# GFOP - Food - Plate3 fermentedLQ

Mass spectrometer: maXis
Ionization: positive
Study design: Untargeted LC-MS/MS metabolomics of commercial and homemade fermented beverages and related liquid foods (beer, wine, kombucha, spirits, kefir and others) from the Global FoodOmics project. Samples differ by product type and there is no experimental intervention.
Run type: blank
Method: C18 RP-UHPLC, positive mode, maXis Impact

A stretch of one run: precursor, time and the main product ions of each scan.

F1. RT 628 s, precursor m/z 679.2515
mz,intensity
365.1373,100
337.1053,49
366.1396,23
338.1100,7
677.4328,5
284.8165,4
367.1416,3

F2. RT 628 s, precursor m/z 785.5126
mz,intensity
785.5136,100
184.0738,10
337.1110,10
417.2436,7
533.3322,4

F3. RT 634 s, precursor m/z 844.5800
mz,intensity
844.5795,100
337.1055,21
365.1334,5
338.1078,4
563.3805,4
679.4614,3

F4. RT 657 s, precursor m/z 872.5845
mz,intensity
872.5776,100
337.1026,11
190.8989,7
365.1366,5
649.4261,4
157.1231,3
417.2469,3
591.3729,3
533.3326,3
534.3431,3
849.5775,3

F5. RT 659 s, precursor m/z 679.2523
mz,intensity
365.1362,100
337.1044,48
366.1396,24
338.1082,10
367.1440,6
677.4232,2

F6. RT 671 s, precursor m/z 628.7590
mz,intensity
628.7592,100
337.1059,10
190.8985,8
625.4175,6

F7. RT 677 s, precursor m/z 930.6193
mz,intensity
930.6176,100
365.1369,7
707.4554,5
417.2513,5
823.5402,5
475.2929,3
337.1083,3
824.5443,3
591.3692,3
928.6441,3
87.0478,3
765.4856,3
592.3857,3
928.1072,2
881.5753,2

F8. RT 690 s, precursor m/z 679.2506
mz,intensity
365.1370,100
337.1048,48
366.1405,22
338.1083,12
367.1480,3
677.4005,3

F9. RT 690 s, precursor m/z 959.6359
mz,intensity
959.6434,100
337.1082,7
707.4620,5
823.5472,5
99.0794,4
475.2944,4
765.4774,4
957.1473,4
708.4622,4

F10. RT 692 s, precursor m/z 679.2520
mz,intensity
365.1358,100
337.1042,49
366.1383,20
338.1084,10
367.1401,3
339.1110,3
677.4163,2

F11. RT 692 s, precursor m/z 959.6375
mz,intensity
959.6425,100
337.1006,11
365.1340,7
649.4181,7
957.6671,6
417.2377,6

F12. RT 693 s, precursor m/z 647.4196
mz,intensity
337.1052,100
338.1106,12
647.4271,10

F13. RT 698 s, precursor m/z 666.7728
mz,intensity
666.7697,100
365.1416,12
337.1067,10
158.9624,7

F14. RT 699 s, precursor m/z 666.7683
mz,intensity
666.7675,100
337.1067,12
539.3508,10
452.2856,9
481.3053,6
135.0041,5
467.3085,5
649.4080,5
651.4340,5
651.7717,5
365.1347,5

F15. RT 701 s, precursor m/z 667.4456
mz,intensity
667.4492,100
591.3697,4
337.1049,4
533.3279,4
651.4421,3
481.3084,3
651.4142,3
649.4036,3

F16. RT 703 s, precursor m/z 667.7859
mz,intensity
667.7844,100
337.1066,12
651.7651,6
365.1448,5
651.4268,4
87.0439,4
481.3033,4
510.3324,4
423.2680,3
447.2865,3
475.2906,3
536.5831,3
525.3585,3
650.4119,3

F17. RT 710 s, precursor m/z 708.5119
mz,intensity
365.1369,100
366.1417,18
663.4553,15
551.3275,15
607.3935,12
337.1058,12
495.2653,10
608.3932,7
496.2630,7
664.4660,7
552.3356,5
135.0012,5
203.0552,4
365.0836,4
705.4765,4

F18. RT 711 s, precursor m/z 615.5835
mz,intensity
615.5807,100
337.1046,4
135.0051,3
613.4252,3

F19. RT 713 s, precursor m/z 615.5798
mz,intensity
615.5795,100
337.1029,5
365.1350,3

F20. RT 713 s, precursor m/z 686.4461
mz,intensity
686.4500,100
670.7780,7
417.2483,6
337.1011,4
671.1163,3
132.9871,3
338.1046,3
533.3290,3
539.8539,3
510.3258,3

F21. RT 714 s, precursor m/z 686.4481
mz,intensity
686.4492,100
670.7794,4
337.1108,4
671.1028,4
649.4166,4
452.2914,3
475.2954,3
417.2461,3
671.4581,3

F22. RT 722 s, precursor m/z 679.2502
mz,intensity
365.1353,100
337.1055,44
366.1394,19
338.1075,9
367.1447,3

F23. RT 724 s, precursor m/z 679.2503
mz,intensity
365.1363,100
337.1044,49
366.1400,21
338.1078,11
677.3925,3
367.1444,2

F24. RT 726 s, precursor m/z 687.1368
mz,intensity
687.1351,100
685.4352,29
135.0035,7
337.1005,4
380.2489,4
158.9606,3
496.3223,3

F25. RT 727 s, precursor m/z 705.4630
mz,intensity
365.1348,100
705.4656,88
366.1411,23
337.1056,12
417.2427,8
690.4547,7
687.1365,7
539.3475,7
591.3629,5
452.2784,5
135.0036,5
338.1088,5
674.7862,5

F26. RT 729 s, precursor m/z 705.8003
mz,intensity
365.1357,100
705.8006,70
366.1408,19
337.1031,9
690.4737,6
690.7963,6
690.1198,4
134.9989,4
176.0675,3
394.7495,3

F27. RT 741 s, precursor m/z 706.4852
mz,intensity
365.1365,100
706.4821,75
366.1427,25
337.1050,11
158.9638,10
438.2897,4
132.9870,4

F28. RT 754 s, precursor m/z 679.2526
mz,intensity
365.1364,100
337.1054,56
366.1395,19
338.1097,10
367.1400,4
677.4103,4

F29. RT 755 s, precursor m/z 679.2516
mz,intensity
365.1363,100
337.1051,46
366.1396,24
338.1079,9

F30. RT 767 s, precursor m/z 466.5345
mz,intensity
466.5343,100
135.0034,4

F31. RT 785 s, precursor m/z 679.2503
mz,intensity
365.1362,100
337.1054,62
366.1385,23
338.1067,16
677.4079,7
226.9521,4
367.1427,4
365.0633,3

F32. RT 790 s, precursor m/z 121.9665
mz,intensity
83.0616,100
62.9316,89
107.0612,85
64.9287,60
121.9649,31

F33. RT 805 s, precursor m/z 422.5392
mz,intensity
131.0013,100
167.0197,99
149.0136,46
180.9893,30
112.9907,22

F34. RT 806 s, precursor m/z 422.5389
mz,intensity
149.0140,100
131.0018,56
167.0221,34
331.9479,16

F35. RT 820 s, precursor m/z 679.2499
mz,intensity
365.1366,100
337.1049,52
366.1380,19
622.0266,8
338.1055,7
365.0780,5
